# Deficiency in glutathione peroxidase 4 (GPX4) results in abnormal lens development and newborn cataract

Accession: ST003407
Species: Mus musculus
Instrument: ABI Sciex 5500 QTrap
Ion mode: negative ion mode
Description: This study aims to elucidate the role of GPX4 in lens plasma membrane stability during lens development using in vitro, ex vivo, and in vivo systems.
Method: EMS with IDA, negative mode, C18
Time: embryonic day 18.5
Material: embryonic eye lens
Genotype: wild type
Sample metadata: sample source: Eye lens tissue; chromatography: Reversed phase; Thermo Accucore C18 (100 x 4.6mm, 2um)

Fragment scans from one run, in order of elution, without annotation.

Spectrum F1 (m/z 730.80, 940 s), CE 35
- 730.74[100]
- 491.85[72]
- 254.63[63]
- 650.66[56]
- 630.62[41]
- 586.55[39]
- 438.43[37]
- 473.72[36]
- 484.44[35]
- 370.33[34]
- 526.59[32]
- 486.48[30]
- 402.52[29]
- 710.66[28]
- 372.55[27]
- 388.69[26]
- 342.38[25]
- 610.55[25]
- 280.45[25]
- 348.48[25]
- 414.62[25]
- 446.39[24]
- 590.61[22]
- 690.59[22]
- 376.66[20]
- 416.38[20]
- 482.49[20]
- 546.57[20]
- 396.48[19]
- 548.60[18]
- 504.51[17]
- 440.41[17]
- 566.55[17]
- 318.47[16]
- 338.50[16]
- 398.30[16]

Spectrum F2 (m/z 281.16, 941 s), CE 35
- 260.43[100]
- 220.37[91]
- 240.36[72]
- 196.54[41]
- 220.91[29]
- 176.54[26]
- 232.17[26]
- 156.28[23]
- 204.02[21]
- 252.24[20]
- 194.40[17]
- 172.44[16]
- 236.19[15]
- 128.26[12]
- 145.94[11]
- 186.18[10]
- 253.35[10]
- 259.75[10]
- 146.88[9]
- 174.36[9]
- 204.42[9]
- 165.07[8]
- 200.73[8]
- 212.35[8]
- 200.31[7]
- 221.47[7]
- 130.13[6]
- 168.20[5]
- 173.16[4]
- 116.13[3]

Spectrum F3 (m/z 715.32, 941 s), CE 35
- 715.28[100]
- 450.61[37]
- 674.61[30]
- 470.40[28]
- 614.61[26]
- 634.69[26]
- 574.52[21]
- 694.69[19]
- 654.62[19]
- 392.38[18]
- 378.48[17]
- 490.53[17]
- 556.52[16]
- 570.54[16]
- 432.43[16]
- 404.57[15]
- 534.41[15]
- 366.59[15]
- 554.63[15]
- 370.50[13]
- 514.59[13]
- 594.61[13]
- 380.26[13]
- 584.52[12]
- 472.61[11]
- 606.70[11]
- 460.70[11]
- 468.56[11]
- 550.51[11]
- 354.66[10]
- 402.29[10]
- 426.45[10]
- 510.65[10]
- 526.80[10]
- 530.52[10]
- 410.62[10]

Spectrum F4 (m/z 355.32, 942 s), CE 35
- 334.50[100]
- 314.46[87]
- 230.40[54]
- 210.33[37]
- 294.41[30]
- 308.55[28]
- 270.46[25]
- 254.37[20]
- 355.33[18]
- 292.68[17]
- 310.34[16]
- 250.60[15]
- 274.33[15]
- 231.25[14]
- 246.38[14]
- 204.36[12]
- 174.60[11]
- 228.56[11]
- 290.40[10]
- 266.51[10]
- 208.22[8]
- 211.18[7]
- 326.38[6]
- 128.05[5]
- 170.12[5]
- 238.21[5]
- 315.35[5]
- 275.30[4]
- 164.18[3]
- 195.99[3]
- 222.12[3]
- 268.20[3]
- 204.90[2]
- 304.38[2]
- 209.25[1]
- 248.25[1]

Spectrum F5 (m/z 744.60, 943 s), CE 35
- 280.60[100]
- 744.45[88]
- 254.59[78]
- 479.73[64]
- 620.64[35]
- 505.83[30]
- 359.40[27]
- 384.15[23]
- 684.70[23]
- 516.42[21]
- 584.85[21]
- 460.56[19]
- 281.49[18]
- 404.44[18]
- 704.73[17]
- 348.48[16]
- 494.76[16]
- 556.63[16]
- 640.63[16]
- 416.49[14]
- 487.66[14]
- 302.09[12]
- 335.88[12]
- 455.31[10]
- 724.80[10]
- 450.55[9]
- 544.47[9]
- 368.59[8]
- 486.53[8]
- 493.49[8]
- 510.48[8]
- 518.55[8]
- 580.37[8]
- 600.66[8]
- 622.66[8]
- 426.46[6]

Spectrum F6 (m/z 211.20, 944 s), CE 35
- 136.31[100]
- 170.43[52]
- 192.36[47]
- 166.43[41]
- 142.92[20]
- 190.41[17]
- 162.29[14]
- 150.72[14]
- 120.24[11]
- 146.33[7]
- 104.01[5]
- 154.44[5]
- 155.45[5]
- 165.16[4]
- 211.37[4]
- 182.16[3]
- 136.98[2]
- 167.10[2]

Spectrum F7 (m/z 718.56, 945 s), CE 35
- 254.59[100]
- 718.28[31]
- 494.54[26]
- 698.76[13]
- 514.44[10]
- 325.56[9]
- 438.45[9]
- 658.90[9]
- 379.15[8]
- 482.52[8]
- 678.72[8]
- 534.66[7]
- 407.30[6]
- 432.31[6]
- 510.37[6]
- 404.53[4]
- 454.29[4]
- 468.26[4]
- 476.43[4]
- 532.38[4]
- 337.72[3]
- 462.08[3]
- 617.60[3]
- 332.46[3]
- 449.16[3]
- 479.74[3]
- 507.54[3]
- 526.80[3]
- 598.50[3]
- 618.72[3]
- 444.39[2]
- 554.37[2]
- 345.66[1]
- 464.34[1]
- 610.74[1]

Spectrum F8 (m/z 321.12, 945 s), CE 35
- 300.44[100]
- 260.30[58]
- 280.32[51]
- 232.44[31]
- 216.39[29]
- 240.43[20]
- 190.42[18]
- 321.42[18]
- 252.39[13]
- 236.27[12]
- 276.36[12]
- 274.57[11]
- 254.25[11]
- 176.22[11]
- 196.51[9]
- 222.43[9]
- 301.08[9]
- 208.46[8]
- 212.25[8]
- 182.18[8]
- 112.36[7]
- 256.53[7]
- 154.88[7]
- 156.31[6]
- 284.22[6]
- 278.13[6]
- 236.94[3]
- 242.27[3]
- 158.14[3]
- 200.14[3]
- 174.14[2]
- 202.08[2]
- 205.17[2]
- 209.16[2]
- 231.91[2]
- 217.08[2]

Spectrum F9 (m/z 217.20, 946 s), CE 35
- 156.34[100]
- 196.40[86]
- 176.37[45]
- 198.58[41]
- 170.58[29]
- 152.36[22]
- 188.11[20]
- 154.41[18]
- 217.41[17]
- 128.49[12]
- 112.34[11]
- 168.45[10]
- 148.34[9]
- 172.54[9]
- 184.34[8]
- 136.35[7]
- 155.20[7]
- 126.14[2]
- 171.94[2]

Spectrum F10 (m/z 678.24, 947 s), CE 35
- 617.58[100]
- 509.46[67]
- 597.58[66]
- 637.65[66]
- 385.75[62]
- 453.60[59]
- 493.49[56]
- 429.45[49]
- 406.32[48]
- 463.46[48]
- 517.51[46]
- 533.42[46]
- 505.59[39]
- 557.53[39]
- 362.68[38]
- 513.66[38]
- 657.62[38]
- 328.67[36]
- 451.56[36]
- 465.63[36]
- 497.54[36]
- 298.56[34]
- 342.24[34]
- 345.36[34]
- 407.44[31]
- 433.51[31]
- 435.43[31]
- 477.58[31]
- 347.31[29]
- 357.36[29]
- 363.63[29]
- 382.51[29]
- 441.51[29]
- 473.51[29]
- 577.36[29]
- 610.02[29]

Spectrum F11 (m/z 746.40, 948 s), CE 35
- 746.38[100]
- 254.64[86]
- 500.30[78]
- 726.83[56]
- 685.57[53]
- 427.93[50]
- 622.47[44]
- 347.64[33]
- 379.38[33]
- 324.06[28]
- 330.19[28]
- 565.66[28]
- 316.34[25]
- 482.23[25]
- 645.65[25]
- 706.32[25]
- 472.39[22]
- 501.47[19]
- 244.17[17]
- 507.75[17]
- 605.50[14]
- 255.30[11]
- 305.28[11]
- 490.38[11]
- 568.54[11]
- 592.58[11]
- 304.23[8]
- 380.49[8]
- 478.29[8]
- 494.67[8]
- 496.47[8]
- 411.30[6]
- 458.58[6]

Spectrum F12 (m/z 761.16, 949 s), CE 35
- 715.34[100]
- 404.73[34]
- 516.54[29]
- 304.57[27]
- 406.26[25]
- 416.75[23]
- 476.40[23]
- 550.70[20]
- 536.42[17]
- 548.52[16]
- 386.86[15]
- 428.42[15]
- 620.55[14]
- 470.33[14]
- 570.72[14]
- 576.56[14]
- 700.75[14]
- 732.84[14]
- 442.33[13]
- 358.39[12]
- 452.44[12]
- 438.31[12]
- 456.44[12]
- 488.43[12]
- 496.43[12]
- 740.74[12]
- 320.20[11]
- 486.48[10]
- 504.55[10]
- 590.44[10]
- 640.70[10]
- 384.39[10]
- 446.39[10]
- 600.47[10]
- 656.64[10]
- 322.36[9]
